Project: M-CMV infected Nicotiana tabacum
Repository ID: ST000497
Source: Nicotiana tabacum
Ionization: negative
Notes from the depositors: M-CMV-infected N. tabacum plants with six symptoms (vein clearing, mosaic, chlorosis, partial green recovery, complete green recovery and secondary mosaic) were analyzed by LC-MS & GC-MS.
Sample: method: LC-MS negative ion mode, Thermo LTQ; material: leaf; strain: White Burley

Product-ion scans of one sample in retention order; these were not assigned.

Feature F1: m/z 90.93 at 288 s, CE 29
strong (>30%): 90.78
medium (5-30%): 89.95

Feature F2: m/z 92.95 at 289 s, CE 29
strong (>30%): 92.78
weak (<5%): 72.87 71.90 89.98 61.89

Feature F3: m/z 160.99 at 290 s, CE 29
strong (>30%): 132.70 130.83 116.62 100.79 112.89 72.86
medium (5-30%): 114.79 142.85 88.89 160.95 96.88 84.75 58.78 98.72

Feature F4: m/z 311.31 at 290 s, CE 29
strong (>30%): 293.18
medium (5-30%): 292.15 171.08

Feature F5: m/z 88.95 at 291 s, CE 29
strong (>30%): 88.85
weak (<5%): 70.83

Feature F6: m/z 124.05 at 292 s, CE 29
strong (>30%): 123.92 79.45 61.68
medium (5-30%): 104.93 90.92 103.89 91.91 105.87
weak (<5%): 92.87 96.87

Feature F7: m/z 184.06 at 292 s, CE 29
strong (>30%): 165.97 164.93 88.85 138.89 145.94
medium (5-30%): 146.99 140.92 120.88 91.97 90.98 132.95 123.96 122.97 68.81

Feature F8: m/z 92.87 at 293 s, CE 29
strong (>30%): 92.77
weak (<5%): 72.93 90.89

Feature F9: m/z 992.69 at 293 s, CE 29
strong (>30%): 961.55 948.56 309.29 649.33 637.47 947.54 506.38 788.36 863.73 882.73 946.69 886.37
medium (5-30%): 977.35 519.70

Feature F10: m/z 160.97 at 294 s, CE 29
strong (>30%): 132.75 130.75 116.79 100.74 72.68 88.83 112.76
medium (5-30%): 96.72 142.90 114.75 160.95 82.68 58.84 84.81

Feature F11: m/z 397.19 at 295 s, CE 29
strong (>30%): 160.82 178.92 142.87
medium (5-30%): 118.78 130.85 148.83 112.74
weak (<5%): 124.97 158.71

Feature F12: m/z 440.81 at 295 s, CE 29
strong (>30%): 421.51 422.34 409.07 418.05 423.27 320.37 407.96 381.30
medium (5-30%): 380.19 396.49 401.20 395.84 295.11 397.34

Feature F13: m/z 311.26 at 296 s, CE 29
strong (>30%): 293.24 192.99
medium (5-30%): 211.09 171.06 294.31 292.26 139.02
weak (<5%): 172.05

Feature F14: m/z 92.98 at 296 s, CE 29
strong (>30%): 92.71
weak (<5%): 72.02

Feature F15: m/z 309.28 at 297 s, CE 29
strong (>30%): 291.11 171.01
medium (5-30%): 201.01 292.21 273.13 247.29 281.13 192.92 155.11
weak (<5%): 265.24 280.34 197.08

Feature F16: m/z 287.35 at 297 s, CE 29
strong (>30%): 269.12
medium (5-30%): 270.20 267.04 251.12 171.07 285.15

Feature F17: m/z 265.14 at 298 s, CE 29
strong (>30%): 247.16
medium (5-30%): 142.88
weak (<5%): 203.06

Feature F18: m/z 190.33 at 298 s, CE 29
strong (>30%): 190.20
medium (5-30%): 189.44

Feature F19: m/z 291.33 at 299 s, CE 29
strong (>30%): 273.19 165.02 247.17
medium (5-30%): 274.15 248.21

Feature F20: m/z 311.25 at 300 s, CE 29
strong (>30%): 293.24
medium (5-30%): 170.98 294.31 138.97 210.96

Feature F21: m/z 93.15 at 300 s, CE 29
strong (>30%): 92.68
weak (<5%): 91.71

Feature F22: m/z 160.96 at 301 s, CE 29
strong (>30%): 132.71 116.69 130.80 72.84 100.83 88.81
medium (5-30%): 96.84 142.75 161.01 114.74 58.81 112.84 82.83 84.71

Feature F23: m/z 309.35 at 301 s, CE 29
strong (>30%): 291.24
medium (5-30%): 170.94 292.22 154.92 193.07
weak (<5%): 265.24

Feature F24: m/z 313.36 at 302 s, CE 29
strong (>30%): 295.28 294.29
medium (5-30%): 293.35 276.18 171.08 296.27 172.10 201.11 212.15 201.99 198.12 277.22 251.17 199.15

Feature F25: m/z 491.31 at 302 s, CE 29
strong (>30%): 352.01 277.15 251.09 473.35 191.02 299.04
medium (5-30%): 474.28 308.15 278.32 233.17 455.34 447.46 252.18 170.98

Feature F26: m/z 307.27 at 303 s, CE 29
strong (>30%): 261.09 155.03
medium (5-30%): 201.13 262.22 259.13 140.96 289.21 122.93 263.15 136.91 138.99
weak (<5%): 279.23 242.95 245.10

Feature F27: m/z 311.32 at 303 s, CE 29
strong (>30%): 293.24 170.98 201.09 275.15
medium (5-30%): 294.29 292.23 185.16 267.19 276.39 172.15
weak (<5%): 202.07 182.95 155.00

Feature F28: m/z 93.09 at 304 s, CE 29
strong (>30%): 92.76
weak (<5%): 73.89

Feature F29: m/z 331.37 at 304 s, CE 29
strong (>30%): 313.27 331.20
medium (5-30%): 314.23 312.65

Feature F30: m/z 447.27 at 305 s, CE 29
strong (>30%): 447.28
medium (5-30%): 417.17 347.08 148.98 418.26 158.68
weak (<5%): 432.10 152.88 240.93 178.95 267.19 348.07

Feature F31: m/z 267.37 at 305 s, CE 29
strong (>30%): 223.10 249.08 126.98
medium (5-30%): 143.00 224.16 124.93 138.81 122.90 250.10 140.90 185.02 267.19 231.08 207.16

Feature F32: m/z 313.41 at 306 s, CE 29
strong (>30%): 295.17
medium (5-30%): 294.53 296.21 277.14 170.93 184.99 201.12 157.09 154.93
weak (<5%): 187.03

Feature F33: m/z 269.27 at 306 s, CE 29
strong (>30%): 251.14 171.03 157.01
medium (5-30%): 252.20 225.15 172.02 169.03

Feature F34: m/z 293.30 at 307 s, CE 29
strong (>30%): 275.21
medium (5-30%): 170.99 185.09

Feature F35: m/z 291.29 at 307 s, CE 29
strong (>30%): 185.05 273.09
medium (5-30%): 247.14 196.97 171.04 186.05 274.20 124.93 289.03 209.05
weak (<5%): 193.04

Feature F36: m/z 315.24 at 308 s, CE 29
strong (>30%): 297.21
medium (5-30%): 298.28 295.15 279.19 171.01 311.22 313.30 296.18
weak (<5%): 283.18

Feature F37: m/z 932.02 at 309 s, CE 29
strong (>30%): 309.41 899.45 898.47 912.60 714.73 886.64 849.61 913.76 813.46 841.48 888.77 579.58 311.22 833.82

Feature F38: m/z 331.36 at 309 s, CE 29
strong (>30%): 313.32
medium (5-30%): 331.28 314.28

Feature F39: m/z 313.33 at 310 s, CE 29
strong (>30%): 295.31 294.36 296.29
medium (5-30%): 277.29 157.00 187.03 267.28 171.08 140.99 168.99 167.11 153.02 268.26 293.28

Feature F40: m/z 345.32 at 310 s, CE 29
strong (>30%): 313.23 331.32
medium (5-30%): 314.24 332.36

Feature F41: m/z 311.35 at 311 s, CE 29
strong (>30%): 141.04 293.18 182.96 155.04 265.28 283.26
medium (5-30%): 171.03 267.25 294.34 249.36 292.29 142.12 266.32 185.07

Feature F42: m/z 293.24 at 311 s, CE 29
strong (>30%): 275.08
medium (5-30%): 249.23 171.02 236.01 248.15 221.12 112.91 276.10 185.05
weak (<5%): 250.20

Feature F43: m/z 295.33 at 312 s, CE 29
strong (>30%): 277.19 171.11
medium (5-30%): 195.01 179.04 278.15 251.31 276.08
weak (<5%): 181.03

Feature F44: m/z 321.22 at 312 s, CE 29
strong (>30%): 303.35
medium (5-30%): 277.03 165.06 302.71 263.05
weak (<5%): 285.32

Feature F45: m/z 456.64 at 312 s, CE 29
strong (>30%): 437.39 393.37 297.29 438.52 413.24 411.34 439.40 424.78
medium (5-30%): 385.37 395.32 313.37 339.33 309.12 355.39

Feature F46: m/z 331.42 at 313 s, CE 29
strong (>30%): 313.29 331.36
medium (5-30%): 314.32

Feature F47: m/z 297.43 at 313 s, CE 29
strong (>30%): 279.12 184.98
medium (5-30%): 280.21 197.00 199.01 168.90 278.10 295.19
weak (<5%): 183.13 269.26

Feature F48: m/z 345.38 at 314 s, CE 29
strong (>30%): 313.31 331.19
medium (5-30%): 314.36 332.27

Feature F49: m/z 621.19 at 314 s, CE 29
strong (>30%): 536.99
medium (5-30%): 579.16 551.08 561.11

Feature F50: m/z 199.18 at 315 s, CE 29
strong (>30%): 198.95
weak (<5%): 180.88 182.91

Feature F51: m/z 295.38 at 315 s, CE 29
strong (>30%): 251.20 277.27 155.01
medium (5-30%): 151.09 252.12 140.94 278.31 138.97 124.97 185.09 235.18
weak (<5%): 156.11 259.22 194.98

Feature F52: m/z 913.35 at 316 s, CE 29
strong (>30%): 379.15 635.30 657.19 397.07 653.31
medium (5-30%): 675.47 277.20 674.86 415.22 255.24 286.86 305.02
weak (<5%): 361.22

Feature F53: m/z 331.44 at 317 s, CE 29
strong (>30%): 313.31
medium (5-30%): 331.33 314.32

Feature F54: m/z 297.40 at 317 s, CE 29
strong (>30%): 279.24 297.10 156.94 182.90 155.01
medium (5-30%): 280.30 171.05 278.37 184.07 252.23 253.25 157.97

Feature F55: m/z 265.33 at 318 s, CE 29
strong (>30%): 96.81

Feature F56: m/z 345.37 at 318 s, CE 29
strong (>30%): 313.33 331.32
medium (5-30%): 314.33 332.35

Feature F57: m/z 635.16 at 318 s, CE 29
strong (>30%): 550.99
medium (5-30%): 593.05
weak (<5%): 467.27

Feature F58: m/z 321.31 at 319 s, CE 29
strong (>30%): 303.21 277.23
medium (5-30%): 302.56
weak (<5%): 207.01 215.03

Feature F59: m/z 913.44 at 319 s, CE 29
strong (>30%): 379.12 635.24 657.13 397.23 675.25 653.30
medium (5-30%): 277.30 415.27 361.10 287.16

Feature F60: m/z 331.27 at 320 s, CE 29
strong (>30%): 313.24
medium (5-30%): 331.22 314.23
